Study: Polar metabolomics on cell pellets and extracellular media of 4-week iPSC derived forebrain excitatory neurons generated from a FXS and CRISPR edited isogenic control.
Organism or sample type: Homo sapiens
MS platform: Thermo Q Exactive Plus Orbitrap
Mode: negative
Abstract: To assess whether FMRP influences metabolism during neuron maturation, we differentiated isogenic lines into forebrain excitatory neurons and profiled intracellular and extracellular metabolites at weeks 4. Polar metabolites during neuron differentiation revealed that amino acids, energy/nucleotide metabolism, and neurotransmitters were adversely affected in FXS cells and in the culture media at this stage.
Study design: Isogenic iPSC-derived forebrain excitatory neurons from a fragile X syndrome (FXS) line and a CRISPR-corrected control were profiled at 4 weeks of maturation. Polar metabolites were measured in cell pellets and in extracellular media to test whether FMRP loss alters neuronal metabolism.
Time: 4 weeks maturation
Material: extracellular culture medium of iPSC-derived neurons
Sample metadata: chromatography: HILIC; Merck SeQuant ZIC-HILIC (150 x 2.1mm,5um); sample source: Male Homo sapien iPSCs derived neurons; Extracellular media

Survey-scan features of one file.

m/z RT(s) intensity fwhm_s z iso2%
213.089 866 5.9e5 42 - -
176.057 866 5.9e5 32 - -
226.073 866 5.8e5 13 - -
212.057 866 5.8e5 9 - -
100.039 866 5.7e5 77 - -
230.105 866 5.5e5 6 - -
241.084 866 5.5e5 12 - -
211.073 866 5.4e5 30 - -
229.084 866 5.3e5 12 - -
165.077 866 5.2e5 42 - -
219.088 866 5.0e5 29 - -
104.024 866 5.0e5 27 - -
182.047 866 5.0e5 17 - -
143.035 866 5.0e5 32 - -
243.100 866 4.9e5 23 - -
220.084 866 4.9e5 3 - -
170.046 866 4.7e5 25 - -
218.068 866 4.7e5 30 - -
146.046 866 4.6e5 14 - -
244.084 866 4.6e5 6 1 -
117.045 866 4.5e5 25 - -
180.077 866 4.3e5 32 - -
115.029 866 4.3e5 32 - -
123.030 866 4.2e5 30 - -
237.089 866 4.2e5 13 - -
168.041 866 4.2e5 32 - -
97.003 866 4.0e5 30 - -
188.094 866 4.0e5 32 - -
242.105 866 3.9e5 9 1 -
153.030 866 3.9e5 32 - -
189.041 866 3.8e5 25 - -
246.100 866 3.8e5 6 - -
79.029 866 3.8e5 29 - -
181.051 866 3.7e5 7 - -
174.041 866 3.7e5 26 - -
182.056 866 3.7e5 30 - -
239.105 866 3.7e5 23 1 -
206.068 866 3.6e5 23 - -
155.045 866 3.6e5 42 - -
94.040 866 3.5e5 32 - -
227.105 866 3.5e5 6 - -
267.100 866 3.5e5 13 - -
273.111 866 3.4e5 3 - -
124.014 866 3.3e5 13 - -
218.104 866 3.3e5 17 - -
253.085 866 3.3e5 23 - -
141.020 866 3.2e5 13 - -
257.116 866 3.2e5 6 - -
167.057 866 3.1e5 32 - -
215.068 866 3.1e5 20 - -
186.041 866 3.0e5 32 - -
269.116 866 3.0e5 13 - -
259.095 866 3.0e5 6 - -
188.046 866 3.0e5 20 - -
224.094 866 3.0e5 7 - -
227.069 866 3.0e5 9 - -
192.041 866 2.9e5 7 - -
188.082 866 2.9e5 16 - -
164.057 866 2.8e5 30 - -
217.084 866 2.8e5 32 - -
234.100 866 2.8e5 6 - -
174.030 866 2.8e5 23 - -
221.068 866 2.7e5 6 - -
271.095 866 2.7e5 13 - -
197.083 866 2.7e5 32 - -
181.072 866 2.6e5 35 - -
168.077 866 2.6e5 22 - -
204.052 866 2.6e5 13 - -
139.014 866 2.5e5 32 - -
72.992 866 2.5e5 27 - -
214.109 866 2.4e5 9 - -
235.084 866 2.4e5 4 - -
96.044 866 2.3e5 37 - -
216.052 866 2.3e5 29 - -
201.041 866 2.3e5 26 - -
139.061 866 2.3e5 26 - -
223.083 866 2.2e5 5 - -
207.052 866 2.2e5 23 - -
270.100 866 2.1e5 3 - -
245.079 866 2.1e5 6 - -
238.073 866 2.1e5 10 - -
208.072 866 2.1e5 25 - -
257.080 866 2.1e5 17 - -
198.042 866 2.1e5 19 - -
219.052 866 2.1e5 6 - -
152.082 866 2.1e5 29 - -
254.105 866 2.1e5 14 - -
211.062 866 2.1e5 30 - -
129.030 866 2.0e5 33 - -
176.093 866 2.0e5 16 - -
195.052 866 2.0e5 7 - -
209.068 866 2.0e5 22 - -
252.100 866 2.0e5 23 - -
226.084 866 2.0e5 4 - -
281.116 866 2.0e5 23 - -
227.094 866 2.0e5 4 - -
195.067 866 2.0e5 22 - -
129.045 866 1.9e5 9 - -
226.110 866 1.9e5 7 - -
222.078 866 1.9e5 17 - -
250.095 866 1.9e5 4 - -
208.062 866 1.9e5 9 - -
260.116 866 1.8e5 4 - -
203.068 866 1.8e5 4 - -
270.111 866 1.8e5 6 - -
279.100 866 1.8e5 6 - -
244.120 866 1.8e5 4 - -
165.030 866 1.8e5 12 - -
274.095 866 1.7e5 6 - -
85.003 866 1.7e5 12 - -
248.079 866 1.7e5 11 - -
287.090 866 1.7e5 4 - -
265.085 866 1.6e5 8 - -
233.068 866 1.6e5 19 - -
199.098 866 1.6e5 20 - -
247.084 866 1.6e5 4 - -
262.095 866 1.6e5 9 - -
278.116 866 1.6e5 7 - -
103.029 866 1.5e5 20 - -
296.127 866 1.5e5 23 - -
297.111 866 1.5e5 7 - -
264.101 866 1.5e5 35 - -
250.085 866 1.5e5 9 - -
245.104 866 1.5e5 4 - -
260.079 866 1.5e5 12 - -
228.053 866 1.5e5 6 - -
247.095 866 1.5e5 4 - -
231.064 866 1.5e5 4 - -
196.072 866 1.5e5 22 - -
243.089 866 1.4e5 4 - -
126.066 866 1.4e5 14 - -
229.109 866 1.4e5 4 - -
153.077 866 1.4e5 10 - -
261.111 866 1.3e5 7 - -
238.085 866 1.3e5 17 - -
241.121 866 1.3e5 7 - -
234.063 866 1.3e5 4 - -
275.090 866 1.3e5 4 - -
312.122 866 1.3e5 9 - -
289.106 866 1.3e5 4 - -
263.105 866 1.2e5 4 - -
271.132 866 1.2e5 7 - -
264.110 866 1.2e5 4 - -
243.064 866 1.2e5 4 - -
169.061 866 1.2e5 16 - -
308.127 866 1.2e5 25 - -
287.127 866 1.2e5 9 - -
254.080 866 1.2e5 9 - -
232.120 866 1.2e5 4 - -
299.127 866 1.2e5 9 - -
284.127 866 1.2e5 4 - -
309.122 866 1.1e5 4 - -
276.110 866 1.1e5 4 - -
224.068 866 1.1e5 4 - -
251.069 866 1.0e5 7 - -
238.110 866 1.0e5 9 - -
85.039 869 1.7e5 16 - -
117.074 869 1.4e5 7 - -
117.055 869 1.3e5 6 - -
188.939 869 9.7e4 6 - -
212.075 871 1.1e5 7 - -
185.118 873 1.4e5 7 - -
87.044 874 5.3e5 309 - -
101.034 874 1.8e5 42 - -
106.036 874 1.7e5 14 - -
310.106 875 1.1e5 9 - -
158.035 876 8.5e5 12 - -
108.055 876 8.4e5 42 - -
199.062 876 7.5e5 25 - -
108.038 876 7.4e5 32 - -
156.056 876 7.3e5 30 - -
203.093 876 6.6e5 32 - -
119.060 876 6.1e5 32 - -
133.059 876 6.1e5 40 - -
185.046 876 5.8e5 10 - -
191.093 876 5.7e5 32 - -
135.067 876 5.6e5 36 - -
169.051 876 5.4e5 32 - -
110.043 876 5.4e5 39 - -
190.062 876 5.3e5 25 - -
176.082 876 4.6e5 37 - -
147.055 876 4.6e5 30 - -
240.089 876 4.5e5 7 1 6
158.071 876 4.4e5 32 - -
230.068 876 4.3e5 10 1 3
199.073 876 4.3e5 32 - -
165.041 876 4.0e5 39 - -
207.088 876 3.8e5 25 - -
215.093 876 3.7e5 32 - -
148.062 876 3.5e5 30 - -
132.039 876 3.4e5 35 - -
223.074 876 3.3e5 10 - -
108.044 876 3.3e5 46 - -
186.067 876 3.2e5 23 - -
231.089 876 3.2e5 10 - -
192.077 876 3.2e5 25 - -
258.100 876 3.1e5 10 1 -
123.038 876 3.1e5 10 - -
215.057 876 3.1e5 12 - -
163.050 876 3.0e5 32 - -
242.068 876 3.0e5 3 - -
178.073 876 3.0e5 25 - -
201.089 876 2.9e5 12 - -
145.040 876 2.9e5 9 - -
172.070 876 2.8e5 32 - -
158.054 876 2.7e5 23 - -
167.045 876 2.7e5 35 - -
251.105 876 2.6e5 14 1 -
153.066 876 2.5e5 36 - -
126.019 876 2.5e5 32 - -
197.058 876 2.5e5 32 - -
229.073 876 2.4e5 7 - -
141.066 876 2.3e5 45 - -
285.111 876 2.3e5 12 1 -
121.059 876 2.3e5 37 - -
231.100 876 2.2e5 10 - -
149.071 876 2.2e5 23 - -
112.003 876 2.2e5 30 - -
187.073 876 2.2e5 43 - -
137.071 876 2.2e5 37 - -
282.111 876 2.2e5 23 1 14
268.096 876 2.2e5 7 - -
119.043 876 2.1e5 43 - -
188.065 876 2.1e5 6 - -
256.084 876 2.1e5 20 - -
149.082 876 2.0e5 32 - -
249.089 876 2.0e5 9 - -
170.072 876 1.9e5 32 - -
119.048 876 1.9e5 14 - -
204.052 876 1.9e5 10 - -
187.098 876 1.9e5 30 - -
203.076 876 1.9e5 9 - -
162.041 876 1.8e5 9 - -
266.116 876 1.8e5 4 - -
283.095 876 1.8e5 14 - -
239.069 876 1.8e5 10 - -
123.066 876 1.8e5 32 - -
280.096 876 1.7e5 14 - -
134.054 876 1.7e5 14 - -
147.019 876 1.7e5 7 - -
195.052 876 1.7e5 10 - -
129.045 876 1.7e5 10 - -
190.081 876 1.6e5 9 - -
165.030 876 1.6e5 7 - -
252.089 876 1.6e5 7 - -
192.052 876 1.6e5 9 - -
233.104 876 1.6e5 23 - -
147.038 876 1.6e5 6 - -
224.058 876 1.6e5 7 - -
294.111 876 1.6e5 23 - -
156.031 876 1.6e5 7 - -
160.087 876 1.5e5 7 - -
136.039 876 1.5e5 29 - -
245.116 876 1.5e5 4 - -
292.096 876 1.5e5 4 - -
256.121 876 1.5e5 6 - -
99.055 876 1.5e5 16 - -
125.054 876 1.4e5 10 - -
189.089 876 1.4e5 20 - -
256.095 876 1.4e5 8 - -
243.064 876 1.3e5 4 - -
209.057 876 1.3e5 7 - -
215.105 876 1.3e5 12 - -
272.116 876 1.3e5 10 - -
206.057 876 1.3e5 12 - -
269.080 876 1.3e5 25 - -
124.059 876 1.3e5 10 - -
300.122 876 1.3e5 4 - -
225.078 876 1.3e5 10 - -
138.019 876 1.3e5 26 - -
298.106 876 1.2e5 19 - -
227.057 876 1.2e5 6 - -
240.100 876 1.2e5 25 - -
185.057 876 1.2e5 13 - -
248.115 876 1.2e5 6 - -
301.106 876 1.1e5 4 - -
229.109 876 1.1e5 4 - -
235.074 876 1.1e5 7 - -
266.080 876 1.1e5 7 - -
161.035 876 1.1e5 13 - -
115.058 876 1.1e5 12 - -
246.063 876 1.0e5 7 - -
254.069 876 1.0e5 6 - -
324.122 876 1.0e5 9 - -
295.095 876 1.0e5 6 - -
306.111 876 1.0e5 9 1 -
131.060 877 1.6e5 30 - -
253.121 877 1.2e5 10 - -
195.088 877 1.1e5 13 - -
76.003 880 4.7e5 39 - -
100.003 880 3.7e5 43 - -
76.987 880 3.5e5 32 - -
73.016 880 2.9e5 35 - -
156.041 880 1.9e5 26 - -
96.019 880 1.5e5 16 - -
83.032 880 1.5e5 7 - -
219.052 880 1.4e5 9 - -
236.079 880 1.2e5 6 - -
232.120 880 1.1e5 4 - -
284.091 880 9.9e4 4 - -
170.996 883 1.1e5 6 - -
216.052 886 1.2e5 25 - -
219.088 887 2.2e5 26 - -
188.082 887 1.3e5 17 - -
211.062 887 9.9e4 7 - -
117.020 889 5.3e5 20 - -
118.004 889 2.8e5 19 - -
229.084 889 2.4e5 18 - -
267.100 889 2.1e5 6 - -
194.056 889 1.7e5 17 - -
234.100 889 1.6e5 7 - -
109.003 889 1.5e5 17 - -
145.040 889 1.5e5 17 - -
129.030 889 1.4e5 29 - -
209.068 889 1.3e5 17 - -
171.030 889 1.3e5 10 - -
222.078 889 1.2e5 16 - -
121.003 889 1.2e5 17 - -
229.073 889 1.2e5 19 - -
214.109 889 1.2e5 14 - -
254.105 889 1.2e5 16 - -
141.020 889 1.1e5 7 - -
106.044 889 1.1e5 12 - -
175.025 889 1.0e5 25 - -
308.127 889 1.0e5 10 - -
92.013 895 1.1e5 19 - -
93.027 895 1.0e5 9 - -
140.965 896 1.3e5 83 - -
139.061 896 1.1e5 20 - -
149.071 896 1.1e5 28 - -
156.942 897 1.3e5 93 - -
211.062 897 9.7e4 7 - -
207.052 899 1.1e5 17 - -
117.019 912 1.9e5 4 - -
328.925 912 1.6e5 139 - -
250.948 913 1.1e5 87 - -
136.051 918 6.1e5 7 - -
133.013 918 1.1e5 92 - -
406.903 924 1.3e5 178 1 -
136.051 926 5.3e5 7 - -
174.954 926 1.0e5 86 - -
170.996 929 1.2e5 96 - -
131.035 935 8.8e5 33 1 -
136.051 935 5.3e5 9 - -
228.089 935 1.6e5 4 - -
158.046 935 1.5e5 12 - -
203.057 935 1.3e5 12 - -
158.035 935 1.2e5 12 - -
199.062 935 1.1e5 12 - -
117.020 935 1.1e5 12 - -
238.870 935 1.1e5 84 - -
172.051 935 1.0e5 7 - -
213.089 935 9.9e4 35 - -
225.089 935 9.7e4 10 - -
91.029 940 9.0e5 16 - -
114.018 940 1.4e5 23 - -
246.930 951 1.5e5 79 - -
176.046 951 1.1e5 33 - -
136.051 954 8.8e5 6 - -
107.024 954 4.7e5 33 - -
108.019 954 4.5e5 20 - -
93.008 954 3.5e5 16 - -
214.073 954 2.1e5 20 - -
178.061 954 2.0e5 32 - -
120.019 954 1.8e5 23 - -
114.018 954 1.7e5 12 - -
228.089 954 1.6e5 12 - -
147.030 954 1.4e5 20 - -
117.020 954 1.4e5 9 - -
108.038 954 1.4e5 17 - -
132.019 954 1.3e5 16 - -
162.078 954 1.2e5 22 - -
200.057 954 1.2e5 35 - -
162.030 954 1.1e5 23 - -
226.073 954 1.1e5 3 - -
286.923 960 1.0e5 47 - -
136.051 961 6.7e5 4 1 -
94.003 961 1.7e5 7 - -
76.003 961 1.1e5 6 - -
104.024 961 9.7e4 15 - -
136.051 969 3.7e5 6 - -
114.018 969 1.2e5 17 - -
91.029 970 6.6e5 7 - -
131.035 970 3.1e5 17 - -
91.029 976 5.5e5 4 - -
136.050 976 3.4e5 4 - -
244.906 979 1.4e5 45 - -
196.903 980 1.0e5 23 - -
195.905 982 3.6e5 26 - -
192.911 982 1.4e5 23 - -
272.884 982 2.4e5 24 - -
230.068 989 1.8e5 3 - -
